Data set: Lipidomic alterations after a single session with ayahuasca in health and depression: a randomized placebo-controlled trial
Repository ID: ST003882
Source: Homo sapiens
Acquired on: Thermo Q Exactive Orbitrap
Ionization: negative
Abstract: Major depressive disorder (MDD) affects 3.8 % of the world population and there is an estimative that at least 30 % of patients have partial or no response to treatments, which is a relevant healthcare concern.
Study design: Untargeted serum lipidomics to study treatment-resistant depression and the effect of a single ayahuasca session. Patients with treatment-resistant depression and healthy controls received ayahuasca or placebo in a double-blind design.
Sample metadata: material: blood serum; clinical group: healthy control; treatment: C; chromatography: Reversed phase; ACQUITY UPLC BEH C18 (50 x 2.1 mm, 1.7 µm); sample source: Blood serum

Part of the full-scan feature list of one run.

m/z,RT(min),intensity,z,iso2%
195.139,0.90,2.0e5,-,-
440.949,0.90,1.4e5,-,-
175.098,0.90,9.3e4,-,-
474.854,0.91,2.5e5,-,-
140.973,0.91,2.4e5,-,-
240.945,0.91,1.5e5,-,-
174.002,0.91,1.4e5,-,-
127.996,0.93,1.7e5,-,-
171.027,0.93,1.3e5,-,-
176.929,0.93,8.0e4,-,-
161.046,0.94,2.1e5,-,-
113.024,0.94,1.3e5,-,-
101.024,0.94,1.1e5,-,-
436.858,0.94,8.4e4,-,-
404.104,0.94,8.0e4,-,-
336.910,0.95,3.9e5,-,-
418.967,0.95,2.6e5,-,-
255.960,0.95,2.5e5,-,-
356.976,0.95,1.6e5,-,-
397.931,0.95,1.3e5,-,-
119.035,0.95,1.3e5,-,-
223.082,0.95,1.1e5,-,-
239.077,0.95,1.1e5,-,-
143.035,0.95,1.1e5,-,-
350.125,0.96,9.6e4,-,-
327.180,0.96,9.2e4,-,-
124.007,0.96,9.1e4,-,-
398.927,0.96,7.8e4,-,-
140.973,0.98,2.0e5,-,-
195.087,0.98,1.2e5,-,-
169.123,0.98,1.2e5,-,-
241.181,0.98,1.1e5,-,-
141.006,0.98,1.0e5,-,-
277.181,0.98,9.0e4,-,-
225.113,0.98,8.6e4,-,-
563.271,0.98,7.9e4,-,-
414.887,0.99,4.4e5,-,-
666.060,0.99,1.2e5,-,-
343.176,0.99,8.4e4,-,-
290.883,0.99,8.2e4,-,-
543.284,0.99,8.0e4,-,-
358.945,1.00,3.2e5,-,-
467.192,1.00,2.5e5,1,-
217.048,1.00,2.3e5,-,-
181.072,1.00,2.1e5,-,-
407.171,1.00,1.5e5,-,-
500.916,1.00,1.4e5,-,-
317.160,1.00,1.4e5,-,-
371.170,1.00,9.1e4,-,-
333.155,1.00,8.2e4,-,-
141.062,1.01,2.4e5,-,-
136.017,1.01,2.3e5,-,-
219.045,1.01,1.0e5,-,-
517.205,1.01,9.0e4,-,-
431.228,1.01,8.3e4,-,-
375.202,1.01,8.1e4,-,-
337.236,1.01,8.0e4,-,-
375.181,1.02,4.0e5,1,-
125.900,1.02,1.7e5,-,-
128.005,1.02,9.9e4,-,-
277.108,1.04,4.5e5,-,-
135.045,1.04,2.4e5,-,-
181.009,1.04,1.9e5,-,-
301.144,1.04,1.2e5,-,-
294.942,1.04,8.9e4,-,-
141.011,1.05,4.7e5,-,-
333.111,1.05,3.3e5,1,-
357.155,1.05,3.2e5,-,-
418.913,1.05,3.0e5,1,-
375.166,1.05,8.5e4,-,-
215.165,1.05,8.1e4,-,-
382.942,1.05,8.0e4,-,-
283.119,1.05,7.9e4,-,-
347.171,1.05,7.6e4,-,-
183.139,1.05,7.6e4,-,-
514.324,1.06,3.6e5,1,-
180.067,1.06,2.4e5,-,-
146.025,1.06,2.1e5,-,-
393.172,1.06,1.7e5,-,-
467.311,1.06,1.5e5,-,-
511.350,1.06,1.2e5,-,-
176.984,1.06,1.1e5,-,-
163.040,1.06,9.6e4,-,-
415.197,1.06,9.2e4,-,-
452.072,1.06,7.7e4,-,-
276.943,1.07,3.8e5,-,-
487.306,1.07,2.3e5,-,-
140.972,1.07,2.2e5,-,-
480.187,1.07,1.4e5,-,-
376.891,1.07,1.4e5,-,-
415.233,1.07,8.7e4,-,-
442.265,1.07,8.5e4,-,-
301.166,1.07,7.9e4,-,-
453.168,1.09,2.3e5,1,-
194.940,1.09,1.8e5,-,-
496.890,1.09,1.8e5,-,-
396.876,1.09,1.6e5,-,-
396.146,1.09,1.5e5,-,-
254.907,1.09,1.4e5,-,-
353.200,1.09,1.4e5,-,-
415.887,1.09,1.3e5,-,-
357.192,1.09,9.5e4,-,-
313.129,1.09,8.3e4,-,-
474.908,1.09,7.9e4,-,-
256.958,1.10,2.0e5,-,-
237.950,1.10,1.5e5,-,-
176.949,1.10,1.0e5,-,-
113.061,1.10,1.0e5,-,-
275.971,1.10,8.9e4,-,-
796.356,1.11,3.4e5,1,-
297.008,1.11,1.6e5,-,-
146.960,1.11,1.6e5,-,-
125.900,1.11,1.4e5,-,-
165.041,1.11,1.2e5,-,-
127.040,1.11,9.4e4,-,-
139.023,1.11,8.8e4,-,-
769.336,1.12,2.4e5,1,35
456.843,1.12,8.4e4,-,-
144.028,1.14,2.3e5,-,-
164.072,1.14,2.3e5,-,-
203.083,1.14,2.2e5,-,-
316.924,1.14,1.8e5,-,-
141.024,1.15,3.5e5,-,-
141.026,1.15,1.6e5,-,-
172.950,1.15,1.0e5,-,-
295.228,1.15,1.0e5,-,-
519.223,1.15,9.8e4,-,-
337.965,1.15,8.2e4,-,-
147.014,1.15,7.8e4,-,-
192.958,1.15,7.7e4,-,-
130.087,1.16,4.4e5,-,-
150.002,1.16,3.1e5,-,-
116.072,1.16,1.2e5,-,-
271.228,1.16,9.7e4,-,-
416.884,1.16,8.9e4,-,-
172.965,1.17,1.0e5,-,-
212.090,1.17,9.2e4,-,-
114.056,1.18,9.3e4,-,-
131.061,1.18,8.1e4,-,-
376.944,1.20,7.8e4,-,-
410.162,1.21,1.9e5,-,-
230.916,1.21,8.8e4,-,-
407.187,1.22,1.6e5,-,-
230.039,1.23,7.8e4,-,-
477.249,1.25,1.4e5,-,-
719.344,1.26,5.0e5,1,-
722.318,1.26,2.4e5,1,-
145.062,1.26,1.3e5,-,-
125.900,1.26,1.2e5,-,-
695.299,1.27,1.3e5,1,-
144.028,1.28,2.2e5,-,-
755.072,1.30,2.2e5,1,-
141.063,1.30,1.9e5,-,-
653.301,1.30,9.4e4,-,-
214.833,1.30,8.0e4,-,-
276.968,1.30,7.8e4,-,-
758.047,1.31,4.7e5,1,-
141.028,1.31,8.1e4,-,-
337.205,1.31,8.0e4,-,-
165.019,1.31,7.9e4,-,-
319.228,1.33,1.0e5,-,-
334.938,1.33,8.6e4,-,-
140.974,1.36,1.7e5,-,-
357.975,1.36,1.0e5,-,-
421.203,1.36,1.0e5,-,-
235.921,1.36,8.2e4,-,-
223.029,1.37,8.4e4,-,-
761.353,1.37,7.7e4,-,-
403.000,1.38,1.5e5,-,-
430.861,1.38,1.3e5,-,-
424.178,1.38,9.7e4,-,-
141.011,1.39,4.7e5,-,-
320.997,1.39,3.2e5,-,-
144.028,1.39,2.5e5,-,-
238.994,1.39,2.0e5,-,-
146.960,1.39,1.8e5,-,-
625.164,1.39,1.3e5,-,-
172.950,1.39,1.1e5,-,-
271.228,1.39,9.7e4,-,-
434.886,1.41,1.0e5,-,-
270.935,1.42,2.4e5,-,-
352.938,1.42,1.6e5,-,-
142.975,1.42,1.5e5,-,-
162.940,1.42,1.2e5,-,-
408.879,1.42,1.1e5,-,-
374.920,1.42,1.1e5,-,-
434.941,1.42,9.4e4,-,-
412.905,1.43,2.4e5,-,-
330.902,1.43,2.3e5,-,-
172.965,1.43,1.0e5,-,-
331.176,1.43,8.8e4,-,-
818.583,1.43,8.7e4,-,-
689.176,1.44,2.1e5,-,-
533.276,1.44,1.4e5,-,-
141.063,1.46,1.7e5,-,-
125.899,1.46,1.2e5,-,-
354.265,1.47,1.1e5,-,-
753.189,1.48,1.8e5,-,-
494.908,1.48,1.0e5,-,-
125.900,1.50,1.3e5,-,-
